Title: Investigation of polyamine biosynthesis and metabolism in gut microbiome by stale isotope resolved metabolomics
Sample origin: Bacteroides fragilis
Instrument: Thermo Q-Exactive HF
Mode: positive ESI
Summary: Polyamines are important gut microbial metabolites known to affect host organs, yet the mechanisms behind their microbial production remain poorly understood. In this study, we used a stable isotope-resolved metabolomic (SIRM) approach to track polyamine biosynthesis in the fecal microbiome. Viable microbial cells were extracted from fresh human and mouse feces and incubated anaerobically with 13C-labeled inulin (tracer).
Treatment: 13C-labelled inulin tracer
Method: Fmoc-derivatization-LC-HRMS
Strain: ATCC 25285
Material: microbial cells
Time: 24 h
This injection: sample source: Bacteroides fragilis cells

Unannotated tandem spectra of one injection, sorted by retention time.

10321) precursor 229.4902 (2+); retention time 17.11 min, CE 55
  [155.8999 10000]
  [168.9734 900]
  [179.9897 1102]
  [184.9818 1630]
  [196.4897 969]
  [196.9331 3193]
  [198.9793 1890]
  [203.9714 1868]
  [215.4796 1348]
  [276.9453 1301]

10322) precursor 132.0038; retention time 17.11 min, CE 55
  [60.9873 671]
  [71.9300 1086]
  [78.9977 1917]
  [97.0081 8379]
  [99.0038 6797]
  [104.9082 1523]
  [107.9508 795]
  [120.0239 1396]
  [122.0195 10000]
  [125.9612 797]

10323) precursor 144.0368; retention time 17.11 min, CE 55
  [60.9872 2781]
  [62.9300 3459]
  [78.9978 4060]
  [84.9604 4268]
  [97.0083 6777]
  [120.0239 6099]
  [122.0196 2798]
  [138.0345 10000]

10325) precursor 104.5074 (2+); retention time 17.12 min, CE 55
  [60.9873 995]
  [62.9299 5884]
  [63.9295 341]
  [78.9977 3503]
  [90.5314 310]
  [97.0081 10000]
  [99.0038 683]
  [120.0239 1332]
  [121.9665 1073]
  [122.0196 2622]

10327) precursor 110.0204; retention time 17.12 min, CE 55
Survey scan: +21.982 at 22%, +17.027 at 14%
  [67.9356 280]
  [67.9525 643]
  [68.9528 10000]
  [86.9934 591]
  [100.0248 463]
  [105.0038 947]

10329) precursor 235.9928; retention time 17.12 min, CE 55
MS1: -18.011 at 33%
  [84.9603 618]
  [148.0131 3828]
  [164.0080 1956]
  [166.9713 896]
  [168.9745 588]
  [180.0031 837]
  [192.0030 10000]
  [194.9664 1427]
  [210.0138 1144]
  [235.9928 1476]

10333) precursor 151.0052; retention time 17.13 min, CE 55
  [68.9529 10000]
  [86.9934 728]
  [100.0249 1444]
  [105.0038 1516]
  [105.9635 1107]
  [106.9767 693]
  [107.9604 693]
  [118.9843 1139]
  [127.9895 766]
  [128.0196 891]

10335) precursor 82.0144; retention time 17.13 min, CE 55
  [56.9656 10000]
  [71.0298 1898]
  [79.0187 734]
  [79.0548 243]
  [80.0350 629]

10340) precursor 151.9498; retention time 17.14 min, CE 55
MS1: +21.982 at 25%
  [68.9528 10000]
  [70.9426 372]
  [86.9933 794]
  [100.0249 1571]
  [105.0038 1893]
  [107.9603 2539]
  [118.0353 401]
  [118.9843 1073]
  [127.9895 662]
  [128.0195 1081]

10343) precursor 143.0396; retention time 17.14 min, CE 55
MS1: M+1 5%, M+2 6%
  [60.9873 2346]
  [71.0374 765]
  [74.0862 737]
  [78.9977 4490]
  [97.0081 7476]
  [102.0136 917]
  [120.0239 10000]
  [138.0343 8452]

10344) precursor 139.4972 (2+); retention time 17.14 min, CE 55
  [57.9357 3284]
  [70.9426 1385]
  [77.2336 1611]
  [98.8980 10000]
  [111.9689 2300]
  [116.9723 9858]
  [155.9000 1313]
  [156.9870 1488]
  [174.9851 8242]
  [208.4526 1410]

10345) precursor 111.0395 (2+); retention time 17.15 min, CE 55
  [68.9528 10000]
  [70.9425 4834]
  [86.9934 1532]
  [88.9529 1093]
  [96.5312 1760]
  [105.0038 1826]
  [105.5365 2637]
  [106.0045 1066]
  [107.4763 1216]
  [205.4905 2197]

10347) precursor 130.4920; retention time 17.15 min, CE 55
  [60.9873 853]
  [71.9300 256]
  [78.9977 2957]
  [97.0081 10000]
  [102.0134 354]
  [120.0239 2329]

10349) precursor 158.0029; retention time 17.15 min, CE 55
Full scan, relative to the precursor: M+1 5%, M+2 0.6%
  [60.9873 422]
  [78.9977 4238]
  [97.0081 10000]
  [106.9924 4084]
  [120.0239 812]
  [125.0028 5249]
  [130.0081 389]
  [148.0186 341]

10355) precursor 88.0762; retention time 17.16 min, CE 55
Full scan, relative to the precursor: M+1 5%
  [50.0073 60]
  [67.9525 167]
  [70.0659 87]
  [88.0763 10000]

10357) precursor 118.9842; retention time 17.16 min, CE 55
  [58.0660 10000]
  [59.0738 9393]
  [68.9529 3119]
  [76.9336 741]
  [78.9978 2131]
  [91.0548 3665]
  [97.0081 7173]
  [97.0732 510]
  [103.0854 467]
  [113.9641 449]

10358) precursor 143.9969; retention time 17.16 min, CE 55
  [53.0148 1359]
  [58.0698 1416]
  [62.9299 3662]
  [78.9977 4270]
  [84.9603 2383]
  [97.0081 10000]
  [120.0238 7397]
  [121.9665 4905]
  [122.0196 2996]
  [138.0341 7861]

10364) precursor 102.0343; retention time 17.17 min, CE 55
  [60.9873 1729]
  [78.9977 3772]
  [97.0081 10000]

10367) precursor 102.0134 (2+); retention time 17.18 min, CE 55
  [60.9873 1660]
  [78.9977 4170]
  [97.0081 10000]
  [102.0135 337]
  [120.0239 1858]

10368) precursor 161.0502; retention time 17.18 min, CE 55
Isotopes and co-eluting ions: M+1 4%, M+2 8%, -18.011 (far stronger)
  [78.9977 357]
  [97.0082 890]
  [120.0239 928]
  [136.0548 219]
  [138.0343 10000]
  [161.0503 1050]

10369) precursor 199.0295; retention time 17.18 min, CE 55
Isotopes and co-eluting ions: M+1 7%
  [78.9977 2172]
  [97.0081 8052]
  [106.9924 6060]
  [125.0028 10000]
  [130.0082 753]
  [148.0186 1176]
  [156.9745 966]
  [174.9850 9082]
  [175.9844 735]
  [176.0136 1313]

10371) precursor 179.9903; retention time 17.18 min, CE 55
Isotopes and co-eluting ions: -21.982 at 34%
  [151.9081 377]
  [152.0622 363]
  [152.9069 233]
  [153.0700 977]
  [156.9745 981]
  [174.9850 10000]
  [178.0778 3130]

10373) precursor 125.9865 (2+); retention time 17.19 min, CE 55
  [56.9656 914]
  [71.9526 311]
  [84.9277 1097]
  [84.9603 10000]
  [102.9379 287]
  [102.9708 1351]
  [120.9811 414]
  [125.9866 464]

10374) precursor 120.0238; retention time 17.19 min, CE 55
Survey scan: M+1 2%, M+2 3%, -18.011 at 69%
  [65.9345 2769]
  [97.0082 10000]
  [108.9701 2664]
  [120.0236 3760]

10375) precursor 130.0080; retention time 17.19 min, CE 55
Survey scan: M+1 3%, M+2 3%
  [60.9872 838]
  [78.9977 2910]
  [97.0081 10000]
  [102.0135 313]
  [120.0239 2671]

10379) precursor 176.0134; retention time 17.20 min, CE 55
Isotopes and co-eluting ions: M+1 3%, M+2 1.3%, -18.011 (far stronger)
  [78.9977 2866]
  [84.9277 1671]
  [97.0081 10000]
  [106.9924 6812]
  [125.0028 9302]
  [125.9539 1862]
  [138.0341 2413]
  [148.0186 1843]
  [157.9038 2771]
  [166.0293 1614]

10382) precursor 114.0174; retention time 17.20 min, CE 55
  [72.9379 10000]
  [90.9483 3848]
  [108.9588 406]

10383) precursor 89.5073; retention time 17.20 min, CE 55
  [55.9352 238]
  [56.9656 646]
  [60.9585 321]
  [67.9525 651]
  [68.9528 10000]
  [72.0452 257]
  [72.9379 1906]
  [77.9994 263]
  [87.0046 3267]

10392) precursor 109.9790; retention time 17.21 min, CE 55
  [67.9356 202]
  [67.9525 574]
  [68.9529 10000]
  [86.9935 529]
  [100.0249 500]
  [105.0038 1030]

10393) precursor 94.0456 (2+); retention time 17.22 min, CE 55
  [91.0017 5176]
  [92.0002 1775]
  [102.5096 1549]
  [121.9582 5439]
  [123.9552 2249]
  [130.9585 6519]
  [132.9552 1987]
  [148.9690 10000]
  [150.9659 3167]
  [171.9850 1876]

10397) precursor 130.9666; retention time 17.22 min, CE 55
  [60.9873 1031]
  [71.9301 586]
  [72.9379 323]
  [78.9977 3225]
  [80.9320 341]
  [97.0082 10000]
  [102.0135 328]
  [107.9508 460]
  [120.0240 2386]
  [122.0196 300]

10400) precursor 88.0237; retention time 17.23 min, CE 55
  [66.9524 4789]
  [67.9525 8197]
  [70.0659 10000]
  [88.0222 4699]

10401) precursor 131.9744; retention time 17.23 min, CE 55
  [71.9301 1853]
  [78.9977 2177]
  [90.9039 2620]
  [97.0082 9609]
  [99.0038 6309]
  [104.9083 1475]
  [107.9509 1442]
  [120.0239 1887]
  [122.0196 10000]
  [125.9614 1198]

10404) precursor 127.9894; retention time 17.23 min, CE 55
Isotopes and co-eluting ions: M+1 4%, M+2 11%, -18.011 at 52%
  [55.9354 4250]
  [84.9604 4431]
  [86.9281 3738]
  [97.0083 5068]
  [105.9557 3289]
  [118.0354 10000]
  [124.0186 7344]

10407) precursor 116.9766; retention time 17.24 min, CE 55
  [58.0660 473]
  [59.0738 482]
  [60.9874 212]
  [74.9383 228]
  [78.9978 1667]
  [97.0082 10000]

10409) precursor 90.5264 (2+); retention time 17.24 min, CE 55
  [56.9656 2524]
  [67.5106 720]
  [68.9529 5269]
  [72.9379 2269]
  [87.0047 3806]
  [98.5126 1129]
  [108.9588 691]
  [113.9641 10000]
  [115.9646 697]
  [131.9745 2079]

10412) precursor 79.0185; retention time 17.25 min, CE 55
  [56.9656 10000]
  [60.0453 460]
  [60.9874 2708]
  [63.1734 443]
  [65.6401 469]
  [67.5107 1268]
  [72.9379 3552]
  [73.9403 448]
  [74.1211 426]
  [76.5160 1954]

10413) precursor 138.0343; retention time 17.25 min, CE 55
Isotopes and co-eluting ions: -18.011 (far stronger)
  [55.9353 10000]
  [56.9658 2798]
  [74.0320 2678]
  [84.9604 2759]
  [93.0706 4658]
  [95.0498 3604]
  [128.9512 5547]
  [132.9588 3828]
  [138.0344 4348]

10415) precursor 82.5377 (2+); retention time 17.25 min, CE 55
  [56.9656 10000]
  [67.5107 2056]
  [71.0299 7646]
  [80.0351 2357]
  [80.9320 938]
  [82.5378 1510]
  [100.0248 2249]
  [121.9582 1400]
  [130.9588 906]
  [148.9690 1094]

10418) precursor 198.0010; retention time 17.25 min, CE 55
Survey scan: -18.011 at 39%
  [78.9977 520]
  [97.0081 1855]
  [106.9924 1294]
  [125.0028 2275]
  [153.0703 481]
  [155.8999 637]
  [156.9746 872]
  [174.9851 10000]
  [186.9773 578]
  [198.0011 1614]

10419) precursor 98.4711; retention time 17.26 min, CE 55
  [55.9352 415]
  [56.9431 1425]
  [56.9656 10000]
  [65.8905 357]
  [65.9151 367]
  [68.9529 4243]
  [70.0661 355]
  [72.9379 1851]
  [87.0047 844]
  [90.9482 818]

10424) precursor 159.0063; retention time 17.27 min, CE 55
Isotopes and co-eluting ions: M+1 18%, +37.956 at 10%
  [55.9352 240]
  [60.9873 233]
  [78.9977 3281]
  [97.0081 10000]
  [106.9923 3547]
  [120.0239 917]
  [125.0027 4927]
  [130.0081 493]
  [148.0186 470]

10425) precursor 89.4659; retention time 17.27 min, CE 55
  [55.9352 263]
  [56.9656 268]
  [67.9525 785]
  [68.9528 10000]
  [72.9379 1943]
  [77.9995 263]
  [87.0046 2959]

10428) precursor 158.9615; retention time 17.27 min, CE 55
  [60.9872 311]
  [78.9977 4023]
  [97.0081 10000]
  [106.9924 4016]
  [120.0239 724]
  [125.0028 5332]
  [130.0081 396]
  [148.0184 302]

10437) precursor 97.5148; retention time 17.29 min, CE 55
  [55.9353 4119]
  [56.9431 1864]
  [56.9657 10000]
  [60.9714 720]
  [68.9529 4714]
  [72.9380 3062]
  [87.0047 1412]
  [90.9482 1198]

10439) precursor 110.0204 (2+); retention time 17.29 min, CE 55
  [67.9525 589]
  [68.4531 1643]
  [68.9529 10000]
  [86.9933 1007]
  [98.4712 1005]
  [100.0249 942]
  [105.0038 1295]
  [106.9766 396]
  [107.4764 1396]
  [116.4816 1003]

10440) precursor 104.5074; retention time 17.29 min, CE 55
  [60.9873 645]
  [62.9299 5293]
  [63.9294 328]
  [78.9977 1990]
  [97.0081 10000]
  [99.0038 660]

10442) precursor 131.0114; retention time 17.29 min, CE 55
  [60.9873 704]
  [71.9300 630]
  [78.9977 2617]
  [80.9320 324]
  [97.0081 10000]
  [99.0038 355]
  [107.9509 479]
  [120.0239 2388]
  [122.0195 546]
  [125.9613 370]

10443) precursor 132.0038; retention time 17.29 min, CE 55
  [71.9301 1235]
  [78.9977 2070]
  [90.9038 2441]
  [97.0081 10000]
  [99.0038 6445]
  [104.9083 1639]
  [107.9510 1071]
  [120.0239 1699]
  [122.0196 9365]
  [125.9612 964]

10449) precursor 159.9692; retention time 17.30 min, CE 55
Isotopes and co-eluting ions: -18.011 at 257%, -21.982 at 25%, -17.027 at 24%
  [55.9352 1353]
  [72.9379 1123]
  [78.9977 2810]
  [97.0081 10000]
  [106.9924 2097]
  [113.9641 840]
  [120.0239 1741]
  [125.0028 3240]
  [126.0062 997]
  [138.0343 7437]

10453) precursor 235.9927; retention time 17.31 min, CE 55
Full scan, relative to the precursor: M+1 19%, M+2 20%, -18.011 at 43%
  [97.0082 879]
  [148.0130 4363]
  [164.0079 2142]
  [166.9714 1070]
  [168.9747 894]
  [184.9697 789]
  [192.0030 10000]
  [194.9663 881]
  [210.0139 1316]
  [235.9929 1669]

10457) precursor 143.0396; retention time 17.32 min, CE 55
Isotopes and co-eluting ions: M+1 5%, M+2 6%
  [60.9872 2842]
  [73.9882 1355]
  [74.1025 1370]
  [78.9978 4001]
  [97.0081 9868]
  [102.0135 1522]
  [120.0239 10000]
  [138.0343 8755]

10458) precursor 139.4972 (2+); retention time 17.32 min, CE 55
  [57.9357 1390]
  [70.9426 1520]
  [98.8980 5894]
  [111.9689 2067]
  [116.9669 2639]
  [116.9717 2463]
  [129.9792 1115]
  [157.9351 1796]
  [174.9851 10000]
  [198.0013 1072]

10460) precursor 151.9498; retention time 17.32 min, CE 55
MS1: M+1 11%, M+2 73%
  [68.9529 3638]
  [70.9426 1444]
  [84.9445 1420]
  [86.9934 1526]
  [100.0249 3540]
  [100.9392 812]
  [105.0038 3823]
  [107.9603 10000]
  [118.0353 911]
  [128.0195 2986]

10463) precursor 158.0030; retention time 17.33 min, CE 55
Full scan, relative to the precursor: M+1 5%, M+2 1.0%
  [60.9873 293]
  [78.9977 3845]
  [97.0082 10000]
  [106.9924 4153]
  [120.0239 867]
  [125.0028 6060]
  [130.0082 481]
  [148.0187 381]

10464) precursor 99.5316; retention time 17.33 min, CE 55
  [58.0296 10000]
  [68.9529 2283]
  [69.0343 5586]
  [82.0658 2532]

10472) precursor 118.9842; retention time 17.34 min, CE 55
  [58.0660 10000]
  [59.0738 8717]
  [60.9874 941]
  [68.9528 2150]
  [74.1064 454]
  [76.9337 722]
  [78.9978 2293]
  [91.0549 4487]
  [97.0081 7742]
  [113.9641 518]

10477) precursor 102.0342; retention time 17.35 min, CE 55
  [60.9873 1559]
  [78.9977 3838]
  [97.0081 10000]

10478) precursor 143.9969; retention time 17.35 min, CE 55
  [60.9084 2776]
  [62.9299 5454]
  [78.9979 4158]
  [97.0082 10000]
  [120.0241 5259]
  [121.9667 2842]
  [122.0196 3000]
  [135.9349 2659]
  [136.1640 2610]
  [138.0345 9888]

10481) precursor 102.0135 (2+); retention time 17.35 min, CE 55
  [60.9873 1488]
  [78.9977 3896]
  [97.0081 10000]
  [102.0136 278]
  [120.0239 1770]

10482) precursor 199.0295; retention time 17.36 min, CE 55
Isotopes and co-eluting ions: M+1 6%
  [78.9977 2186]
  [97.0082 6514]
  [106.9924 4482]
  [125.0028 7886]
  [148.0186 819]
  [156.9747 1372]
  [174.9852 10000]
  [175.9847 1160]
  [176.0133 1288]
  [176.9814 799]

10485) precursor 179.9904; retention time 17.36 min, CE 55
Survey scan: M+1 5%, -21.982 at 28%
  [151.9081 456]
  [152.0622 681]
  [152.9068 216]
  [153.0700 1550]
  [156.9746 1127]
  [174.9851 10000]
  [178.0779 3884]

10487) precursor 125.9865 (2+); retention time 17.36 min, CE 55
  [56.9656 943]
  [71.9527 242]
  [84.9277 989]
  [84.9604 10000]
  [102.9381 362]
  [102.9708 1582]
  [120.9812 448]
  [125.9866 351]
  [207.8868 210]

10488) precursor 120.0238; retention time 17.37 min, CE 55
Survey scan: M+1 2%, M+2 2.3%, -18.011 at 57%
  [58.9349 4561]
  [60.9873 5249]
  [70.9903 4087]
  [78.9978 5303]
  [97.0082 10000]
  [120.0238 5396]

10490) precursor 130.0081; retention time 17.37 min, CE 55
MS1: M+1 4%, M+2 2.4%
  [60.9873 884]
  [78.9977 3303]
  [97.0081 10000]
  [102.0135 200]
  [120.0239 2477]

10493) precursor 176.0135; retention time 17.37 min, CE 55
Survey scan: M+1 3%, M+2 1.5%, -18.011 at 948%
  [78.9977 3176]
  [97.0082 10000]
  [106.9924 6812]
  [125.0028 8877]
  [125.9538 1083]
  [138.0342 1868]
  [148.0188 1757]
  [148.0550 1580]
  [157.9040 1301]
  [166.0296 1208]

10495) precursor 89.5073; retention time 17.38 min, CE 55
  [55.9352 468]
  [56.9656 1128]
  [60.9585 420]
  [67.9525 565]
  [68.9528 10000]
  [71.9300 232]
  [72.0451 338]
  [72.9379 2942]
  [77.9995 528]
  [87.0047 4700]

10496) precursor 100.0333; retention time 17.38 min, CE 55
  [58.0296 10000]
  [69.0343 6240]
  [82.0658 1628]
  [98.0607 1669]

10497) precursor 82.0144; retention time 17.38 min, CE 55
  [56.9656 10000]
  [62.0248 288]
  [71.0298 3813]
  [79.0185 486]
  [79.0549 527]
  [80.0351 856]
  [82.0145 281]

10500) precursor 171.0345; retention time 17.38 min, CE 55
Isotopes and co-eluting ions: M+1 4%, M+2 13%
  [72.0452 977]
  [78.9977 2261]
  [89.0715 450]
  [97.0081 10000]
  [102.0135 535]
  [120.0239 3804]
  [130.0081 1182]
  [130.9667 498]
  [148.0186 1388]
  [148.9773 511]

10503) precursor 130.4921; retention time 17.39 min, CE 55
  [60.9872 756]
  [78.9977 2512]
  [97.0081 10000]
  [102.0135 272]
  [120.0239 2411]

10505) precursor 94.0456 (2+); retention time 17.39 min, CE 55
  [80.9320 1359]
  [91.0017 5415]
  [102.5095 1494]
  [121.9582 5571]
  [123.9551 1421]
  [130.9585 5796]
  [132.9553 1975]
  [148.9690 10000]
  [150.9659 3135]
  [171.9850 2290]

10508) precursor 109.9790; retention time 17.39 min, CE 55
  [67.9357 316]
  [67.9525 678]
  [68.9529 10000]
  [68.9830 299]
  [86.9933 726]
  [100.0250 825]
  [105.0038 1562]

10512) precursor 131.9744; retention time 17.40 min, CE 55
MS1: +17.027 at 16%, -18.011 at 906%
  [71.9301 1847]
  [78.9977 1892]
  [90.9039 1315]
  [97.0082 10000]
  [99.0038 5669]
  [104.9083 1318]
  [107.9510 1403]
  [120.0239 1786]
  [122.0196 8257]
  [125.9612 1392]

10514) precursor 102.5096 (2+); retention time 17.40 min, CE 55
  [60.9873 1545]
  [78.9977 4133]
  [97.0081 10000]
  [120.0239 1958]

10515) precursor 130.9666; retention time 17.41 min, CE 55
  [60.9873 955]
  [71.9300 487]
  [78.9977 2737]
  [89.9405 285]
  [97.0081 10000]
  [99.0038 237]
  [102.0135 204]
  [107.9509 411]
  [120.0239 2167]
  [122.0196 320]

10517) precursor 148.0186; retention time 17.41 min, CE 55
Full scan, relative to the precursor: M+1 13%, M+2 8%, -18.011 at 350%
  [64.9280 3379]
  [65.0394 2959]
  [97.0083 1794]
  [103.0579 983]
  [105.9544 1503]
  [111.0444 1074]
  [121.0288 4028]
  [123.9646 5508]
  [138.0342 10000]
  [148.0187 1237]

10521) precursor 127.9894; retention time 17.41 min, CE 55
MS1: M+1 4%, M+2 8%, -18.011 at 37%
  [54.0160 2920]
  [55.9353 9453]
  [71.1029 3682]
  [84.9603 4497]
  [97.9429 4160]
  [118.0353 10000]
  [124.0189 6221]

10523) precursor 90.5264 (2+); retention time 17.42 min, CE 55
  [56.9656 1783]
  [68.9529 6147]
  [72.9378 2764]
  [87.0047 3423]
  [98.5126 659]
  [108.9587 627]
  [113.9641 10000]
  [115.9644 765]
  [131.9745 2683]
  [154.9907 726]

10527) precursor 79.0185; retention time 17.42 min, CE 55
  [53.0031 352]
  [56.9656 10000]
  [58.5054 433]
  [60.0453 467]
  [60.9873 1862]
  [65.7782 315]
  [67.5106 1689]
  [72.9380 1560]
  [76.5159 2147]
  [79.0186 408]

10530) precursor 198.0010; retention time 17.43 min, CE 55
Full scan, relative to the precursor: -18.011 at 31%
  [97.0082 1171]
  [106.9924 806]
  [125.0028 1439]
  [152.0624 305]
  [153.0701 359]
  [156.9746 991]
  [174.9852 10000]
  [175.9844 331]
  [186.9776 361]
  [198.0012 1312]

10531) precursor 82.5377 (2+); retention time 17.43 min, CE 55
  [56.9656 10000]
  [67.5107 1421]
  [71.0299 9165]
  [71.5303 761]
  [72.0286 1226]
  [76.5159 1582]
  [80.0350 2307]
  [82.5377 2008]
  [88.0238 602]
  [100.0248 1971]

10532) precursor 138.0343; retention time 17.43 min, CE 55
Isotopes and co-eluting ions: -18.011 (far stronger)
  [55.9353 10000]
  [67.9573 3667]
  [68.0301 4255]
  [76.0920 3469]
  [81.0707 4048]
  [83.8678 3357]
  [93.0708 5049]
  [114.9714 7041]
  [128.9509 8525]
  [138.0346 4043]

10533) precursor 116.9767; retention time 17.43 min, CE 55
  [58.0660 1160]
  [59.0738 942]
  [60.9874 200]
  [70.0659 486]
  [74.9383 420]
  [76.9337 228]
  [78.9978 1509]
  [92.9488 351]
  [97.0082 10000]

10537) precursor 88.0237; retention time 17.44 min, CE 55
  [66.9525 8628]
  [67.9526 5962]
  [70.0659 10000]

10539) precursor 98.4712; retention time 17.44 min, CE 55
  [56.9430 1929]
  [56.9656 10000]
  [67.9525 685]
  [68.9529 8169]
  [72.9379 3496]
  [87.0047 2805]
  [90.9484 776]
  [96.0099 817]

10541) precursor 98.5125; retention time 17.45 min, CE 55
  [55.9353 389]
  [56.9431 2040]
  [56.9656 10000]
  [68.9529 5381]
  [72.9379 3098]
  [81.0707 271]
  [87.0047 1681]
  [90.9483 891]
  [96.0097 324]
  [97.0102 325]

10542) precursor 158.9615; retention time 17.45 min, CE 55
  [55.9352 307]
  [60.9873 363]
  [78.9978 3962]
  [97.0082 10000]
  [106.9924 4094]
  [120.0241 653]
  [125.0028 5410]
  [130.0082 490]
  [148.0187 315]

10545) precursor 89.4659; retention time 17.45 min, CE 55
  [55.9353 483]
  [56.9656 955]
  [60.9585 378]
  [67.9525 935]
  [68.9528 10000]
  [72.0451 575]
  [72.9379 3958]
  [77.9994 705]
  [86.0070 382]
  [87.0047 6318]

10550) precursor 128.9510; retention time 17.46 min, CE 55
  [60.9873 345]
  [78.9977 1975]
  [97.0081 10000]
  [102.0135 305]
  [120.0239 2810]

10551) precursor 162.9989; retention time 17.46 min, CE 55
  [80.9321 1510]
  [80.9458 2549]
  [95.0497 2040]
  [116.9666 10000]
  [121.9582 1935]
  [133.0287 2306]
  [135.0443 2627]
  [138.0348 1154]
  [139.9823 4980]
  [140.0300 2007]

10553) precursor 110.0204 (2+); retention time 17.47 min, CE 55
  [67.9526 789]
  [68.4532 1866]
  [68.9529 10000]
  [68.9829 388]
  [86.9933 775]
  [100.0250 1199]
  [105.0038 1733]
  [107.4765 1622]
  [116.4816 862]
  [123.0142 384]

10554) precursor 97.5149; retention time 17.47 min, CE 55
  [55.9353 2369]
  [56.9431 1262]
  [56.9657 10000]
  [65.9915 457]
  [67.9524 975]
  [68.9529 4067]
  [72.9379 1968]
  [87.0047 2338]

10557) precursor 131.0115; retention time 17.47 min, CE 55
  [60.9873 492]
  [71.9301 650]
  [78.9978 2382]
  [97.0082 10000]
  [99.0038 288]
  [102.0136 311]
  [107.9509 423]
  [120.0240 2234]
  [122.0197 355]
  [125.9614 340]

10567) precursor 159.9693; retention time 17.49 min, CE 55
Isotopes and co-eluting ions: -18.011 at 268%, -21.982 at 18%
  [55.9352 1514]
  [72.9379 1401]
  [78.9977 2502]
  [97.0081 10000]
  [106.9924 2301]
  [113.9641 1166]
  [120.0239 1321]
  [125.0028 3284]
  [126.0061 897]
  [138.0343 3911]

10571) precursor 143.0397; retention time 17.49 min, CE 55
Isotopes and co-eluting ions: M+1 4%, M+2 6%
  [71.0979 1084]
  [74.0518 1015]
  [74.9391 1008]
  [78.9978 2881]
  [90.0504 1008]
  [97.0082 7124]
  [120.0239 10000]
  [138.0344 6177]

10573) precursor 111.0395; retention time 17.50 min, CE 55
  [68.9529 9766]
  [68.9979 686]
  [70.9426 10000]
  [86.9934 1349]
  [88.9530 6865]
  [100.0249 2368]
  [101.0257 803]
  [105.0039 4460]
  [106.0047 1340]
  [107.0013 1348]

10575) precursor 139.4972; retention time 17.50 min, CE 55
  [54.9478 1246]
  [69.0343 1691]
  [70.9427 2068]
  [80.9458 1812]
  [88.9529 1245]
  [98.8980 5430]
  [111.9688 2527]
  [115.9706 1691]
  [116.9666 10000]
  [116.9723 2893]

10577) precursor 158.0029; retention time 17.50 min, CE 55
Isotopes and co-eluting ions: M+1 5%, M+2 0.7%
  [60.9873 314]
  [78.9977 4299]
  [97.0081 10000]
  [106.9924 4094]
  [120.0241 875]
  [125.0028 5679]
  [130.0082 551]
  [148.0189 319]

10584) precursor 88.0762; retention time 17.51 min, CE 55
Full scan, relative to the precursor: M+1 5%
  [59.0225 58]
  [70.0659 116]
  [71.0905 50]
  [88.0763 10000]

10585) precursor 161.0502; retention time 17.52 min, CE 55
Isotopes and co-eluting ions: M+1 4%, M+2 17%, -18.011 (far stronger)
  [78.9977 307]
  [97.0082 767]
  [114.9712 270]
  [120.0239 802]
  [138.0343 10000]
  [161.0504 982]

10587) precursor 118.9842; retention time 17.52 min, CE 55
  [58.0660 10000]
  [59.0738 8860]
  [60.0772 513]
  [60.9874 662]
  [68.9529 2795]
  [76.9336 679]
  [78.9977 1817]
  [91.0548 6066]
  [94.9444 465]
  [97.0081 8299]

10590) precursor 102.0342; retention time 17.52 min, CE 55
  [60.9873 1479]
  [78.9977 3696]
  [97.0081 10000]

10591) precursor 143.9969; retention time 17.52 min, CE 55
  [60.9874 2747]
  [62.9298 3723]
  [65.9323 2357]
  [80.9062 2542]
  [84.9604 3826]
  [97.0080 10000]
  [120.0237 8159]
  [121.9664 4368]
  [122.0196 2759]
  [138.0341 3701]

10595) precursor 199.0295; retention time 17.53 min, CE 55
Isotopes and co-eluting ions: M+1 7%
  [78.9977 1107]
  [97.0082 4248]
  [106.9924 2681]
  [125.0028 4426]
  [148.0188 542]
  [156.9745 988]
  [174.9851 10000]
  [175.9845 1178]
  [176.0135 1152]
  [176.9813 497]

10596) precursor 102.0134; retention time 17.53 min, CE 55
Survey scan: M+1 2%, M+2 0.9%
  [60.9873 1577]
  [78.9977 3660]
  [97.0081 10000]
  [102.0137 215]

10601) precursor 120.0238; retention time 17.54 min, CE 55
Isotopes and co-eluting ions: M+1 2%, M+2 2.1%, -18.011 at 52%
  [55.6324 2744]
  [60.8443 3391]
  [63.2274 2939]
  [65.7098 2786]
  [68.2751 2620]
  [71.1907 2959]
  [74.1821 2661]
  [80.2069 2854]
  [97.0081 10000]
  [120.0238 6992]

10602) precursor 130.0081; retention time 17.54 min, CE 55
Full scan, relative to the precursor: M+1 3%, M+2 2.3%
  [60.9873 1004]
  [78.9977 3062]
  [97.0081 10000]
  [102.0136 335]
  [120.0239 2474]

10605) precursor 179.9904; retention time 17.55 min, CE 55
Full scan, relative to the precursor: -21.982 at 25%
  [151.9080 334]
  [152.0622 853]
  [152.9068 268]
  [153.0700 1898]
  [156.9745 1014]
  [174.9850 10000]
  [178.0778 4585]

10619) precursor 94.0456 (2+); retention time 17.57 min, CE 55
  [91.0017 5913]
  [92.0001 1968]
  [102.5096 1659]
  [121.9582 4648]
  [123.9551 1597]
  [130.9584 5283]
  [132.9554 2203]
  [148.9690 10000]
  [150.9659 2935]
  [171.9850 2335]

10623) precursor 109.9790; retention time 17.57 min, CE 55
  [67.0549 403]
  [67.9357 308]
  [67.9525 682]
  [68.9529 10000]
  [68.9830 355]
  [86.9934 1130]
  [97.0079 237]
  [100.0249 1169]
  [105.0037 2120]
  [106.9766 308]

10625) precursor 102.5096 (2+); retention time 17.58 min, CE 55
  [60.9873 1602]
  [78.9977 3906]
  [97.0082 10000]
  [120.0240 1804]

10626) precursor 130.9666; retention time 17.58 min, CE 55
  [60.9873 836]
  [71.9301 434]
  [72.9379 244]
  [78.9977 2727]
  [89.9406 222]
  [97.0082 10000]
  [102.0135 238]
  [107.9510 234]
  [120.0239 2421]
  [122.0197 356]

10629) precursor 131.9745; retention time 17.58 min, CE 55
  [71.9300 2045]
  [78.9978 2310]
  [90.9039 1451]
  [97.0082 10000]
  [99.0038 5474]
  [104.9083 1078]
  [107.9508 1686]
  [120.0239 1875]
  [122.0196 7124]
  [125.9613 1473]

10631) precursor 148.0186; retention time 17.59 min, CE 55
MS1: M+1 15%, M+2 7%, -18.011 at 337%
  [64.9280 4019]
  [65.0395 3337]
  [69.9583 1539]
  [97.0082 1715]
  [106.9266 1478]
  [120.0245 1636]
  [121.0288 4729]
  [123.9647 5142]
  [138.0344 10000]
  [148.0186 3018]

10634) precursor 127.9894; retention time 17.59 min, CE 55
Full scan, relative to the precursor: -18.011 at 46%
  [53.8934 2595]
  [55.0551 3972]
  [55.9353 10000]
  [77.0485 3030]
  [85.0516 2979]
  [86.9565 3384]
  [105.9556 3501]
  [118.0354 9834]
  [124.0190 4319]
  [124.0303 2817]

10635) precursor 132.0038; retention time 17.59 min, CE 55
  [71.9300 1558]
  [78.9978 2766]
  [90.9038 1798]
  [97.0082 10000]
  [99.0038 6738]
  [104.9083 2325]
  [107.9510 972]
  [120.0240 2074]
  [122.0196 8188]
  [125.9613 1199]

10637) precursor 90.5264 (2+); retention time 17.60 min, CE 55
  [56.9656 2328]
  [68.9528 4294]
  [72.9378 2354]
  [87.0047 5068]
  [96.0101 936]
  [98.5127 778]
  [113.9641 10000]
  [115.9648 633]
  [131.9747 2751]
  [154.9904 637]
